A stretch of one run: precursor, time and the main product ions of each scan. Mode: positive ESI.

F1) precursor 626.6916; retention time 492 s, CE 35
strong (>30%): 122.9240 290.8464 206.8853
medium (5-30%): 89.0594 574.4895 163.1096 348.9682 388.2463 295.9467

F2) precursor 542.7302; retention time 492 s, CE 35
strong (>30%): 122.9240 206.8852 290.8463
medium (5-30%): 339.7844 479.0559 214.7983 411.1763 363.1021 363.7564 245.8056 339.7611 400.1608 172.0735 107.8619 77.0482

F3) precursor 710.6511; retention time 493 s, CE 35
strong (>30%): 290.8477 122.9247 89.0596 206.8860 236.1610 177.1039 106.8739 509.2487 153.1834

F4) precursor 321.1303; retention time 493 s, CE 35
strong (>30%): 321.1302 173.4575 173.4669
medium (5-30%): 66.5319 311.7860 184.6140 293.4731 60.5621 315.0059 226.6464 94.4388 182.5264 166.7421

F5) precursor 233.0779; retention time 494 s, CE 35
strong (>30%): 197.2152 78.8773 150.9979 54.9598 89.9391

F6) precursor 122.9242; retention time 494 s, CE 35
strong (>30%): 55.7257 56.7192 91.2340 64.3791 102.1074 57.2108 57.4102 62.5681

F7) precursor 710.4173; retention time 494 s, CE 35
strong (>30%): 710.4258 89.0599
medium (5-30%): 133.0859 363.8546 251.2774 677.1746 228.8396 124.0700

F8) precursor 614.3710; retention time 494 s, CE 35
strong (>30%): 457.3860 588.8052 347.9975 275.1309 303.2990 249.7181

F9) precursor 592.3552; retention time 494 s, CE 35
strong (>30%): 89.0594 133.0853 432.2704 232.0800 180.9301 89.9567 344.1798 137.9367 92.8759 87.0434 77.9459

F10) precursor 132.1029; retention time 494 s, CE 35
strong (>30%): 86.0960
weak (<5%): 72.0805 132.1012 69.0695 66.0121

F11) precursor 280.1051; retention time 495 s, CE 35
strong (>30%): 220.0597 150.8560 117.9899 268.7684 73.9408

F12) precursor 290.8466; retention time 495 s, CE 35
strong (>30%): 173.4585 155.0013 84.9284 240.5344 173.4659 278.2883 155.7548 63.4346 83.2258 58.3329 57.8178

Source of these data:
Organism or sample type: Homo sapiens
Instrument: Obitrap ID-X Tribrid
Time: 2-10 days (fresh, pre-placement)
Clinical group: deceased body donor
Material: tibial bone
Decomposition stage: Fresh
Method: HILIC, positive ESI, metabolomics
Data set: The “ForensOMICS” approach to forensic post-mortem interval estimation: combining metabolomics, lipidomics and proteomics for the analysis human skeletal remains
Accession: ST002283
